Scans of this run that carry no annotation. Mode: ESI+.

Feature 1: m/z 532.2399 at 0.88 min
150.0661  7
170.0359  9
202.0667  42
203.0702  10
248.0879  14
262.9120  6
309.1465  8
335.1255  306
336.1287  74
337.1353  14
367.1540  277
368.1574  62
369.1708  8
383.4486  7
394.8503  8
413.1792  39
414.1854  16
529.3808  6
530.3823  12
532.2391  999

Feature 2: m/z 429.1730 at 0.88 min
95.0562  43
130.9803  25
214.8995  30
232.9098  35
242.9672  25
248.0916  197
249.0887  54
367.1808  60
411.1571  32
427.1981  59
429.1721  999

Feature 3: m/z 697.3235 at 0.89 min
140.0411  22
288.9129  22
335.1288  102
336.1317  30
367.1551  133
368.1645  25
429.1683  25
451.0755  19
500.1631  21
500.2138  114
501.2134  48
532.2423  62
533.2388  23
534.8153  21
622.0283  47
697.3243  999

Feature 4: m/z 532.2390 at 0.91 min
188.0588  6
202.0651  49
203.0671  15
220.0764  7
291.1065  9
292.1201  8
309.1503  6
319.1244  7
335.1267  271
336.1302  56
337.1356  12
367.1544  235
368.1597  67
369.1602  13
383.1429  8
407.8825  7
413.1779  32
415.1834  7
422.8927  6
514.2180  7
529.3792  8
532.2391  999

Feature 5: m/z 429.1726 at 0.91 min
84.9261  43
90.9478  43
234.9462  61
248.0901  284
249.0936  85
303.3734  44
314.8510  49
352.8570  53
367.1798  98
411.1511  48
429.1712  999

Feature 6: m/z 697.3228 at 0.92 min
335.1230  121
336.1284  56
367.1560  89
446.8289  30
491.0694  32
500.2183  188
501.2039  74
502.2187  30
532.2388  49
533.2440  37
561.7558  30
622.0352  56
697.3228  999

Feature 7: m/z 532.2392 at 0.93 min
105.0403  9
116.0443  10
189.0551  13
202.0653  57
273.1058  9
292.1205  13
293.1259  8
335.1268  367
336.1280  71
337.1454  12
367.1556  249
368.1559  43
369.1595  17
413.1780  36
414.1802  8
529.3766  19
532.2393  999

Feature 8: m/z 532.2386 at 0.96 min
105.0457  23
158.0615  30
162.8950  21
202.0650  67
262.0485  22
335.1266  498
336.1286  100
367.1545  244
368.1560  90
368.8957  21
413.1776  90
414.1809  28
529.3843  38
532.2404  999

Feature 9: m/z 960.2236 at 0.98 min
90.9485  43
226.9360  43
332.0277  29
339.1853  391
340.1892  135
341.2040  165
342.2033  69
343.2122  46
357.1975  97
409.1960  32
628.6224  30
644.0110  999
645.0138  112
646.0461  39

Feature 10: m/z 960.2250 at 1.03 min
90.9488  39
339.1827  635
340.1884  188
341.2019  217
342.2002  67
343.2062  36
357.1931  140
622.0312  36
644.0117  999
645.0163  106
706.0120  40

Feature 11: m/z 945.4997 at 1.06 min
150.0686  202
153.1169  56
158.0585  53
181.1133  67
209.1120  277
210.1133  58
259.1116  105
268.1162  82
274.1323  54
292.1536  89
295.1578  114
386.2001  999
387.2032  262
388.2027  84
407.1861  69
425.1968  103
469.2360  124
622.0291  70
644.0104  88
770.4106  76
927.4889  292
928.4882  138

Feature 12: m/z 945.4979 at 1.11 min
150.0687  194
158.0585  65
181.1139  107
209.1093  307
210.1113  88
259.1141  53
268.1157  126
292.1521  71
295.1526  140
386.2006  999
387.2014  353
425.1991  249
426.2044  100
469.2374  109
644.0103  70
719.3630  71
770.4129  93
771.4233  46
909.4655  44
927.4844  355
928.4838  110
929.4960  90

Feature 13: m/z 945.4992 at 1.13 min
150.0685  173
158.0581  56
181.1139  221
209.1118  388
210.1141  52
259.1137  72
268.1160  148
295.1522  132
386.2009  999
387.2016  337
388.2049  51
407.1918  56
425.2001  144
469.2349  90
470.2424  79
622.0248  52
644.0087  52
770.4121  115
771.4100  56
927.4841  241
928.4937  168
929.4971  58

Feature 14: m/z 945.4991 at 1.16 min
150.0686  319
181.1145  108
182.1187  89
209.1104  470
210.1113  52
259.1131  71
295.1514  81
321.1674  52
339.1790  58
340.2032  53
386.1997  999
387.2030  311
407.1865  71
425.1942  138
426.2006  89
469.2368  182
644.0101  189
719.3605  86
770.4058  100
927.4906  323
928.4941  133
929.4944  82

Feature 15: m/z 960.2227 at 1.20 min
120.0557  49
158.0577  116
268.1176  260
308.1167  52
324.1405  116
326.1418  57
339.1844  681
340.1845  200
341.2034  153
357.2056  88
358.1985  69
407.1844  98
420.1839  67
422.2029  51
425.1975  219
503.2320  108
622.0313  103
644.0116  999
645.0150  148
667.3192  65
668.3122  59
844.3827  55

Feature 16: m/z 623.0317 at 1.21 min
269.9243  43
287.9341  39
289.9302  54
290.9143  52
331.9441  114
333.9384  38
351.9510  82
353.9443  42
373.9562  40
393.9629  190
395.9577  41
413.9706  132
415.9655  112
455.9825  171
457.9766  58
475.9896  183
477.9851  331
478.9808  38
540.0036  829
541.0080  102
558.0159  288
623.0318  999

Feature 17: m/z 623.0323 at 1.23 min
289.9304  61
290.9162  39
331.9440  88
351.9511  58
353.9467  44
393.9633  198
413.9705  131
415.9651  122
455.9822  167
457.9784  48
475.9889  213
477.9853  329
540.0036  853
541.0074  99
558.0154  271
623.0316  999

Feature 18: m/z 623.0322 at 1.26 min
287.9363  36
289.9319  52
290.9183  35
291.9260  41
329.9461  38
331.9435  92
351.9503  65
393.9644  161
413.9694  124
415.9660  111
455.9837  156
457.9781  45
475.9896  165
477.9852  293
540.0038  808
541.0066  80
558.0141  273
623.0320  999

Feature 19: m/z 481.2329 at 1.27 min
120.0547  147
130.0620  744
131.0641  87
150.0690  999
151.0710  113
158.0585  573
167.0628  195
170.0756  642
171.0789  135
174.1057  85
185.0715  93
215.1018  259
224.0877  182
259.1167  151
268.1138  451
295.1559  109
298.1412  194
326.1386  121
364.6920  117
378.6873  98
407.1873  150
425.1945  119

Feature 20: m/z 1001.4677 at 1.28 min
150.0685  8
509.2129  114
509.7144  60
510.2160  22
511.2093  6
517.2045  8
661.3090  6
957.4398  18
958.4428  8
983.4499  20
984.4653  13
998.9387  8
1001.4669  999

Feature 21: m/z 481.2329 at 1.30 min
130.0619  602
150.0687  999
151.0718  117
158.0594  541
167.0604  79
170.0761  595
171.0792  110
174.1079  79
215.0996  159
220.1157  99
224.0855  135
243.0968  96
259.1136  102
268.1154  472
295.1536  181
298.1419  156
326.1374  87
369.6898  101
378.6912  103
379.1960  80
407.1862  131
425.1983  99

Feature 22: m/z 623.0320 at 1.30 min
289.9315  54
331.9442  68
351.9515  53
393.9636  157
413.9708  104
415.9666  114
455.9835  145
457.9799  45
475.9901  163
477.9855  330
478.9843  43
540.0043  815
541.0071  87
558.0151  276
623.0318  999

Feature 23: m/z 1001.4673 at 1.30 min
420.1893  6
487.1956  8
500.2068  10
509.2122  126
509.7154  89
510.2158  24
518.2180  5
957.4407  19
958.4542  7
983.4565  21
984.4615  9
998.9528  10
999.4645  5
1001.4677  999

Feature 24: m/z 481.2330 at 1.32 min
120.0547  123
130.0614  644
150.0690  999
151.0727  99
158.0600  422
167.0598  132
170.0756  476
215.1008  240
220.1172  134
224.0872  164
241.1009  63
243.0972  117
259.1141  74
268.1159  557
295.1537  148
298.1415  124
299.1468  77
326.1401  61
369.6843  106
378.6919  132
407.1876  202
425.1989  124

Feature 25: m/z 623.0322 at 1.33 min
269.9236  42
289.9299  45
331.9442  73
351.9498  50
393.9633  156
413.9704  90
415.9659  91
455.9829  142
457.9788  38
475.9893  167
477.9844  283
540.0035  769
541.0067  95
558.0152  269
623.0311  999

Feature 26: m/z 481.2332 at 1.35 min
120.0561  163
130.0615  787
150.0684  999
151.0733  140
158.0595  695
167.0603  167
170.0760  751
179.0600  96
215.0999  300
220.1155  96
224.0872  180
243.0970  107
259.1143  115
268.1156  551
269.1180  108
295.1524  183
298.1431  178
364.6919  125
369.6871  134
378.6914  150
407.1890  134
425.1967  118

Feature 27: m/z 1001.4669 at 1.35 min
420.1820  5
500.2042  5
509.2133  154
509.7153  86
510.2142  25
510.7156  10
517.2052  7
884.3887  6
957.4414  15
958.4509  9
983.4557  10
984.4530  8
998.4688  5
998.9612  8
999.4565  8
1001.4667  999

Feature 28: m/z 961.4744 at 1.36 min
120.0555  63
150.0682  418
158.0598  64
187.1016  58
215.0997  261
243.0977  564
244.0990  99
259.1168  65
268.1163  151
295.1534  110
326.1387  80
420.1853  999
421.1871  286
425.1981  195
503.2257  101
644.0106  84
719.3703  82
804.3997  65
957.4415  97
958.4410  155
959.4502  58
961.4772  144

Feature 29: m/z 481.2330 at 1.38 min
130.0616  568
150.0689  999
151.0702  140
158.0596  457
159.0632  88
167.0605  83
170.0751  566
187.1035  100
215.1005  182
224.0867  176
243.0990  115
250.1017  81
259.1158  128
268.1152  439
269.1189  91
295.1527  146
298.1437  153
364.6925  121
369.6873  131
378.6915  103
407.1861  120
425.1961  89

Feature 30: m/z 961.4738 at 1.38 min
120.0543  88
150.0687  242
187.1045  63
215.0998  230
243.0970  537
244.0997  97
259.1136  113
268.1162  157
295.1526  101
308.1190  59
326.1398  67
339.1831  66
420.1852  999
421.1890  279
425.1978  142
503.2242  115
644.0092  149
804.4018  77
957.4417  140
958.4439  307
959.4383  120
961.4771  192

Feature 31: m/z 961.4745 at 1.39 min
120.0552  85
150.0690  307
187.1036  62
215.1015  256
216.1012  61
243.0975  707
244.1021  120
259.1135  94
268.1161  129
295.1537  131
326.1407  94
339.1830  112
407.1872  85
420.1855  999
421.1888  252
425.1979  170
503.2245  88
644.0139  189
957.4435  201
958.4454  490
959.4423  142
961.4703  186

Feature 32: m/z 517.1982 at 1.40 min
120.0544  159
130.0611  171
150.0689  999
158.0606  182
215.0966  91
308.1160  711
309.1183  174
325.0970  114
326.0318  173
352.0509  95
391.0609  367
392.0676  93
449.6555  192
450.1514  98
458.6594  168
459.1620  158
482.2108  146
482.7085  101
503.1277  164
508.1890  175
514.7079  94
517.1961  284

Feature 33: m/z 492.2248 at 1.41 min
120.0530  111
130.0615  579
150.0683  999
151.0695  138
158.0601  501
167.0595  110
170.0761  369
185.0736  89
215.1006  154
220.1158  88
224.0870  118
243.0988  89
268.1151  405
295.1537  151
298.1444  124
308.1179  121
364.6933  90
369.6890  120
378.6920  134
379.1954  104
407.1868  126
425.1974  148

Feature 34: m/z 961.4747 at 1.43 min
150.0693  242
158.0619  73
187.1039  88
215.1025  155
243.0994  515
268.1151  123
326.1444  70
339.1841  392
340.1845  77
341.1963  191
357.1981  128
407.1892  109
420.1856  820
421.1861  346
425.1984  249
503.2191  124
644.0110  550
645.0089  102
957.4383  540
958.3742  82
958.4432  999
959.4516  272

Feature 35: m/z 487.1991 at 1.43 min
130.0596  186
150.0685  999
151.0698  101
158.0601  237
170.0735  164
171.0787  78
179.0625  69
268.1160  123
308.1152  375
309.1097  96
318.1013  84
326.1125  101
375.0938  72
407.1877  89
428.6576  98
437.6642  111
456.1803  77
456.6801  75
465.1840  68
478.1961  140
478.6949  73
487.2002  604

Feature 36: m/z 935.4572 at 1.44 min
120.0558  60
150.0679  284
151.0720  42
187.1032  94
215.1006  267
243.0976  540
244.1000  97
268.1161  44
295.1531  133
326.1353  82
363.1591  52
381.1666  194
382.1744  40
420.1859  999
421.1892  290
422.1894  51
503.2269  169
504.2260  40
675.3380  82
805.3945  39
917.4500  206
918.4487  130

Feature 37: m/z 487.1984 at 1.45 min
140.0822  130
150.0685  999
151.0708  92
158.0597  67
167.0612  62
168.0820  118
170.0716  70
264.1273  60
295.1476  75
304.1022  76
308.1176  407
309.1144  94
326.1130  133
349.1186  60
350.1147  64
393.1038  95
417.2085  69
428.6523  123
456.1786  60
465.1815  130
478.1955  110
487.1980  663

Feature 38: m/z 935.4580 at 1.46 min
120.0566  83
150.0692  271
187.1036  49
215.0992  234
243.0985  451
244.1008  86
268.1143  46
295.1530  136
298.1376  38
326.1382  67
363.1584  82
381.1682  201
382.1676  42
420.1855  999
421.1884  356
422.1870  49
503.2271  107
675.3383  61
804.3922  41
917.4436  256
918.4478  129
919.4525  43

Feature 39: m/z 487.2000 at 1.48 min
140.0835  343
150.0692  999
151.0713  109
162.0320  92
168.0795  142
215.0997  107
223.1270  79
243.0617  109
244.0705  123
253.0724  89
308.1171  433
309.1234  91
326.1187  83
356.6759  106
393.0942  90
428.6603  167
429.1541  118
456.1828  138
465.6858  89
478.1885  127
478.6921  111
487.1988  606

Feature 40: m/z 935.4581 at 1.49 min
150.0678  246
187.1035  111
215.1005  190
216.1038  90
243.0980  516
244.0970  106
295.1526  161
296.1551  70
298.1432  45
308.1156  47
326.1334  51
381.1682  170
420.1853  999
421.1864  198
503.2299  77
622.0297  60
675.3409  69
800.3679  55
804.3880  59
805.4128  45
917.4461  168
918.4457  92

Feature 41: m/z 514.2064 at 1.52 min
140.0835  101
150.0678  428
244.0792  159
245.0813  75
281.1085  74
290.1146  103
312.1195  77
335.1234  124
397.1695  68
423.6613  90
432.6709  118
433.1680  77
460.1890  159
460.6904  78
473.2034  231
473.6970  142
482.2074  999
482.7084  651
483.2028  195
491.2111  151
505.1972  72
514.2087  351

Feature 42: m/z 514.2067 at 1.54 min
150.0678  372
244.0810  77
302.1185  57
322.1295  58
383.1611  47
396.6650  51
418.6731  55
423.6651  53
432.6797  56
446.1713  91
455.6654  53
456.1628  52
473.1966  179
473.7054  98
482.2047  999
482.7070  506
483.2060  164
484.2152  103
484.7150  77
485.2076  63
505.2143  46
514.2045  199

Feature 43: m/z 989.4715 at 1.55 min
150.0679  119
162.0332  77
168.0827  193
179.0611  74
243.0638  493
244.0671  99
269.1381  145
295.1544  189
417.2089  186
420.1523  999
421.1557  245
435.2174  273
436.2208  89
503.1926  126
537.2357  83
703.3143  116
907.4608  195
953.4567  115
954.4543  86
971.4592  444
972.4645  270
973.4645  77

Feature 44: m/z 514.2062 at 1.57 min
150.0684  453
151.0725  69
168.0812  56
244.0844  114
302.1152  72
335.1193  65
356.1595  49
423.6683  57
424.1645  90
432.6789  66
451.1820  56
460.6964  72
462.2097  61
473.1981  212
473.7028  101
474.1973  58
482.2063  999
482.7061  360
483.2115  188
484.2187  110
491.2115  51
514.2079  217

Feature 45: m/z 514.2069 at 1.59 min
140.0815  83
150.0687  679
151.0717  73
244.0841  92
245.0817  93
302.1151  118
344.1273  75
404.6640  83
423.6689  95
432.6710  103
433.1787  68
460.1925  142
460.6974  71
473.2029  218
473.6985  75
482.2047  999
482.7091  559
483.2074  159
483.7083  73
484.2284  151
485.2184  134
514.2037  289

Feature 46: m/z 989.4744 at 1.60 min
150.0673  111
162.0352  100
168.0806  256
243.0650  436
269.1358  261
295.1521  203
326.1042  150
417.2037  152
420.1515  999
421.1578  353
435.2173  314
436.2210  94
503.1961  229
537.2322  110
703.3134  98
729.3801  95
834.4033  93
907.4583  161
908.4784  113
953.4520  97
971.4629  490
972.4709  353

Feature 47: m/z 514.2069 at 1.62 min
72.0482  70
140.0826  91
150.0690  659
244.0832  148
293.1071  83
318.8653  82
376.1257  117
411.6637  85
423.6701  128
432.6730  91
437.1657  72
447.1576  76
460.7013  77
473.7011  90
482.2067  999
482.7094  574
483.2078  164
484.2179  332
484.7184  119
491.2166  100
511.1857  103
514.2087  316

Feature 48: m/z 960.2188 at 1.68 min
150.0699  63
215.1011  58
243.0987  98
268.1148  52
339.1818  677
340.1923  166
341.2010  402
342.2006  67
343.2212  69
357.1956  108
358.1982  74
386.1972  110
420.1844  190
485.2914  40
644.0081  999
645.0182  117
941.5222  83
957.4447  73

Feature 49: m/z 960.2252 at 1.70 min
150.0695  67
158.9424  37
209.1155  36
243.0984  41
259.1208  65
339.1827  773
340.1832  83
341.2001  200
342.2001  53
343.2163  64
357.1915  109
386.2007  91
420.1810  97
428.8927  36
512.8253  43
602.4435  39
644.0109  999
645.0191  200
646.0161  42
941.4951  40
957.4457  171
958.4417  45

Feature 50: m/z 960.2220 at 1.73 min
339.1842  391
340.1856  65
341.1979  221
342.1997  39
357.1950  116
420.1908  72
425.1914  31
622.0239  34
644.0130  999
645.0152  141
957.4424  61
958.4609  43

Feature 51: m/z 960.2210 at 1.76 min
339.1820  501
340.1889  75
341.1996  447
342.2009  96
343.2122  59
357.1967  51
358.1935  42
622.0305  49
643.9370  39
644.0103  999
645.0153  110
957.4488  91
958.4376  37

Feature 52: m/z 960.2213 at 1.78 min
337.1613  32
339.1816  522
340.1819  82
341.2015  321
342.2025  62
343.1765  32
343.2146  44
462.8514  31
644.0123  999
645.0100  93
646.0135  31
675.9531  31
957.4266  101
958.4347  73

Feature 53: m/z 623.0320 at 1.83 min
289.9329  56
290.9144  45
331.9439  96
351.9504  71
353.9459  45
393.9632  191
395.9599  36
413.9699  119
415.9664  124
455.9825  155
457.9774  54
475.9900  199
477.9854  305
540.0031  831
541.0065  99
558.0158  266
623.0320  999

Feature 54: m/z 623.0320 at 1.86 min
269.9225  50
289.9303  66
291.9261  40
331.9431  113
333.9404  39
351.9506  67
353.9468  43
393.9637  172
413.9710  124
415.9665  106
455.9819  166
457.9781  42
475.9889  178
477.9844  337
540.0038  812
541.0063  94
558.0149  274
559.0192  38
623.0319  999

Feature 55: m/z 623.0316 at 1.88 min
269.9232  36
289.9307  47
329.9460  38
331.9442  94
351.9515  63
373.9561  36
393.9625  172
413.9721  100
415.9660  133
455.9821  149
457.9783  48
475.9892  179
477.9848  328
478.9834  40
540.0038  842
541.0073  100
558.0150  284
623.0316  999

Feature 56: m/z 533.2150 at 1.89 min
142.0634  66
150.0693  626
308.1181  317
341.1254  78
366.6693  77
380.1474  77
384.0896  74
420.6666  153
442.6720  185
443.1814  72
466.1873  89
479.1969  121
479.7000  120
492.2085  115
492.7164  70
498.2331  113
501.2147  999
501.7218  601
502.2135  321
524.2226  74
530.2298  95
533.2222  122

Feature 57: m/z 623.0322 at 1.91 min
125.9659  39
269.9220  40
289.9317  49
290.9153  42
331.9437  79
351.9520  76
353.9468  38
393.9637  200
413.9719  110
415.9666  111
455.9836  168
457.9788  53
475.9898  182
477.9857  322
478.9853  49
540.0043  882
541.0070  87
558.0154  268
559.0203  38
623.0320  999

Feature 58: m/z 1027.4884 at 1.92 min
150.0687  151
243.0999  179
326.1593  298
332.1211  232
390.1400  145
420.1862  628
421.1875  267
455.1971  146
473.2025  131
749.3388  325
767.3513  239
868.3946  999
869.3961  400
870.4023  158
945.4829  457
946.4723  155
991.4741  175
992.4813  164
1009.4807  477
1010.4902  199
1011.4832  155
1027.4911  120

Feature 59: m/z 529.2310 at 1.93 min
150.0682  464
244.0836  74
308.1219  127
336.1457  74
341.1426  74
354.1403  66
438.6905  94
441.7072  73
447.7032  84
475.2213  94
475.7207  142
479.1934  82
488.2247  315
489.2257  75
492.2154  132
497.2306  999
497.7325  783
500.2365  86
501.2193  163
501.7144  158
520.2285  134
529.2262  308

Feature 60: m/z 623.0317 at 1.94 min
289.9306  56
290.9164  37
331.9433  79
351.9507  61
353.9451  40
393.9634  180
413.9707  117
415.9659  104
455.9832  159
457.9786  49
475.9890  175
477.9859  273
540.0035  795
541.0073  88
558.0154  267
623.0310  999

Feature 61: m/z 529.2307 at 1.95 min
150.0682  459
244.0812  122
336.1396  69
354.1452  81
359.1503  100
359.6571  66
405.6641  76
425.7041  69
466.2243  81
475.2123  247
475.7141  111
488.2181  146
488.7235  107
489.2262  77
497.2307  999
497.7334  623
498.2325  314
498.7320  145
500.2363  83
501.2133  129
501.7209  147
529.2297  398

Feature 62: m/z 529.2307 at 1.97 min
140.0839  60
150.0692  287
244.0820  66
308.1216  69
323.1592  40
363.1252  40
417.1842  49
439.1937  54
455.2068  43
475.2170  113
475.7145  63
488.2238  80
488.7203  114
489.2322  42
497.2310  999
497.7322  535
498.2310  183
499.2319  57
500.2300  59
500.7411  50
501.2129  149
529.2288  238

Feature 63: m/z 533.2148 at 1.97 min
150.0693  601
151.0699  118
308.1162  274
309.1197  134
406.6561  94
420.6530  127
442.6729  157
444.1895  104
470.7015  117
479.1954  117
483.2013  99
492.2019  102
497.2253  138
497.7307  157
498.2286  215
500.2385  431
500.7388  122
501.2130  999
501.7148  431
502.2155  173
524.2045  105
533.2224  139

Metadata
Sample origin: Cyanobacteria
Mass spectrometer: maXis
Method: C18 reversed phase, ESI, maXis Q-TOF
Data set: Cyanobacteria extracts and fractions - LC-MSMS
